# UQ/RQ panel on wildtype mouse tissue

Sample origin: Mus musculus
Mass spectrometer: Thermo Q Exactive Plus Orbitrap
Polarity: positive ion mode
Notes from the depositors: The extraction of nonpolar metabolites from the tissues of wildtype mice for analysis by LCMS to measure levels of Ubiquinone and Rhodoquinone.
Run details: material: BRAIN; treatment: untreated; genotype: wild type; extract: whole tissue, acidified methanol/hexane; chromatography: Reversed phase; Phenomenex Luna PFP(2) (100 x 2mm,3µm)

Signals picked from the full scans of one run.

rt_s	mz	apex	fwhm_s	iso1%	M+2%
323	843.719	2.5e4	3	-	-
323	932.808	4.5e4	12	-	-
323	905.786	4.5e4	5	-	-
323	930.787	4.2e4	10	48	-
323	666.696	4.2e4	10	-	-
323	680.662	2.8e4	12	-	-
323	770.579	2.6e4	9	-	-
324	904.766	7.6e4	11	-	-
324	634.648	4.1e4	9	33	-
324	914.773	3.3e4	9	-	-
324	886.731	3.3e4	9	-	-
324	951.690	3.2e4	17	-	-
324	755.575	3.0e4	5	-	-
324	785.590	2.8e4	15	-	-
325	917.703	7.4e4	58	59	-
325	809.584	6.3e4	111	-	-
325	936.719	6.2e4	19	-	-
325	870.719	4.8e4	66	-	-
325	632.554	4.5e4	13	-	-
325	925.693	4.5e4	12	73	51
325	939.743	3.9e4	26	70	-
325	933.665	3.4e4	10	-	-
325	828.554	3.3e4	6	-	-
325	629.609	3.3e4	28	-	-
325	812.605	3.2e4	7	-	-
325	924.774	3.1e4	29	-	-
325	815.521	3.0e4	15	-	-
325	882.647	2.5e4	6	-	-
325	878.744	3.9e4	8	72	-
325	906.785	3.5e4	5	-	-
325	828.565	3.1e4	7	-	-
326	600.471	3.0e4	100	-	-
326	968.783	6.9e4	4	88	-
326	989.699	6.5e4	4	70	37
326	939.749	3.7e4	4	-	-
326	973.736	3.1e4	4	-	-
327	737.563	3.7e4	8	-	-
328	721.585	7.6e4	6	-	-
329	679.469	2.9e4	12	-	-
329	765.516	2.5e4	15	-	-
330	770.572	2.7e4	7	-	-
330	619.432	2.5e4	9	-	-
330	744.564	2.4e4	10	-	-
331	939.736	4.0e4	5	67	-
331	670.424	3.2e4	70	-	-
331	828.570	2.8e4	5	-	-
331	905.638	2.8e4	6	-	-
331	967.657	2.5e4	11	-	-
333	755.572	3.4e4	65	-	-
334	835.580	7.9e4	42	-	-
334	631.625	7.6e4	41	-	-
334	795.638	6.3e4	5	-	-
334	772.515	5.2e4	89	-	-
334	933.685	5.0e4	20	56	-
334	687.388	4.3e4	91	-	-
334	600.612	3.7e4	137	-	-
334	605.530	3.6e4	6	-	-
334	943.712	3.6e4	5	-	-
334	774.447	3.4e4	38	-	-
334	863.642	3.3e4	29	-	-
334	626.593	2.9e4	38	-	-
334	924.768	2.9e4	6	-	-
334	841.696	2.8e4	20	75	61
334	905.656	2.7e4	5	-	-
334	717.432	2.4e4	4	60	-
335	812.657	7.1e4	2	68	-
335	817.614	4.3e4	4	-	-
335	908.673	3.8e4	25	-	-
335	699.402	3.2e4	96	43	-
335	886.696	2.7e4	14	59	-
335	899.727	2.6e4	9	-	-
335	677.464	2.5e4	15	-	-
336	621.432	4.4e4	20	-	-
336	853.472	3.6e4	54	-	-
336	629.607	2.9e4	14	-	-
336	785.600	2.9e4	19	-	-
336	672.532	2.7e4	17	-	-
336	723.504	2.5e4	9	-	-
336	938.742	3.1e4	4	-	-
336	602.597	2.8e4	81	-	-
336	918.688	2.6e4	4	-	-
336	688.523	2.6e4	172	-	-
336	638.649	2.5e4	3	-	-
337	605.520	3.4e4	9	-	-
337	866.666	2.8e4	31	-	-
338	759.610	4.1e4	55	-	-
338	931.676	2.7e4	26	-	-
338	744.575	2.5e4	11	-	-
339	892.691	4.0e4	4	-	-
339	965.698	4.1e4	6	74	59
340	898.754	5.3e4	28	-	-
340	916.817	4.5e4	4	-	-
340	888.778	4.2e4	7	48	-
340	914.779	2.8e4	4	-	-
340	861.610	2.5e4	9	-	-
340	865.666	2.4e4	18	-	-
341	871.740	6.2e4	7	57	18
341	693.459	2.6e4	4	-	-
342	868.700	4.7e4	63	-	-
342	890.804	3.3e4	10	-	-
343	817.472	5.2e4	6	-	-
343	938.731	5.1e4	74	-	-
343	731.410	3.2e4	50	-	-
343	927.711	2.9e4	6	-	-
343	951.675	2.6e4	7	-	-
343	677.473	2.6e4	31	-	-
343	757.441	2.5e4	12	-	-
344	665.456	5.2e4	10	40	-
344	836.545	4.8e4	53	-	-
345	769.557	4.1e4	91	-	-
345	621.440	3.4e4	4	-	-
346	703.553	2.8e4	34	-	-
347	747.580	7.0e4	121	-	-
347	793.555	3.6e4	24	-	-
347	812.614	3.5e4	12	-	-
347	814.512	3.3e4	65	-	-
347	751.538	2.9e4	6	-	-
347	770.577	2.9e4	34	-	-
347	744.570	2.5e4	4	-	-
347	889.651	2.5e4	7	-	-
347	611.610	3.8e4	25	-	-
347	774.573	3.4e4	41	-	-
347	731.426	2.6e4	9	-	-
347	927.716	2.5e4	6	-	-
348	818.587	5.4e4	87	-	-
348	631.530	3.7e4	18	-	-
348	915.680	3.1e4	20	-	-
349	832.574	8.4e4	111	-	-
349	790.535	3.6e4	84	-	-
350	621.629	2.5e4	12	-	-
350	951.690	2.4e4	10	-	-
351	610.614	8.1e4	17	-	-
351	941.706	4.1e4	23	-	-
351	757.585	3.9e4	82	-	-
351	812.620	2.9e4	58	-	-
351	925.713	2.7e4	2	-	-
351	672.531	2.7e4	180	-	-
352	765.516	2.5e4	6	-	-
352	906.747	4.4e4	5	-	-
353	889.661	2.5e4	14	-	-
354	665.464	5.7e4	9	-	-
354	744.575	2.7e4	34	-	-
354	815.523	2.7e4	25	-	-
355	817.472	4.2e4	10	-	-
355	865.669	3.0e4	4	-	-
355	890.806	2.7e4	8	-	-
355	817.448	5.6e4	12	-	-
355	918.680	4.6e4	7	-	-
355	881.654	3.7e4	6	-	-
355	800.540	3.2e4	94	-	-
355	751.534	3.0e4	12	-	-
355	714.447	2.7e4	48	-	-
355	841.529	2.7e4	17	-	-
355	820.511	2.6e4	7	-	-
355	927.728	2.5e4	5	-	-
356	785.595	2.7e4	13	-	-
357	805.560	4.0e4	225	-	-
357	781.597	3.1e4	96	-	-
359	621.427	3.9e4	9	-	-
359	775.572	3.9e4	184	-	-
359	828.552	3.6e4	74	-	-
359	802.598	2.5e4	39	-	-
359	785.612	2.5e4	12	-	-
360	779.152	7.2e4	6	77	65
361	771.654	3.5e4	4	-	-
362	771.631	2.7e4	7	67	-
362	610.606	8.4e4	6	-	-
363	892.676	3.9e4	24	-	-
363	793.553	3.1e4	81	-	-
364	812.615	2.7e4	9	-	-
364	731.588	2.5e4	10	-	-
366	631.642	6.5e4	9	-	-
366	731.572	2.9e4	4	-	-
367	861.622	3.0e4	5	-	-
368	774.581	2.5e4	4	-	-
368	679.466	2.6e4	4	-	-
369	626.583	3.9e4	54	41	-
369	865.676	3.2e4	43	-	-
369	649.428	3.1e4	7	-	-
369	882.653	3.0e4	9	-	-
370	641.591	8.2e4	28	-	-
371	666.608	4.5e4	23	-	-
371	753.560	3.0e4	17	-	-
373	901.643	3.8e4	6	-	-
373	636.588	3.4e4	39	-	-
373	774.573	2.8e4	32	-	-
373	880.747	3.0e4	5	-	-
374	923.770	6.6e4	88	-	-
374	817.448	5.7e4	15	-	-
374	621.433	4.4e4	29	-	-
374	925.750	2.5e4	4	-	-
374	967.660	2.5e4	12	-	-
374	927.721	3.0e4	11	-	-
375	631.642	6.5e4	2	-	-
375	611.596	6.0e4	27	-	-
375	654.609	3.4e4	39	-	-
375	731.424	3.0e4	4	-	-
377	927.738	4.0e4	5	85	-
377	748.557	2.5e4	18	-	-
378	925.768	2.8e4	6	-	-
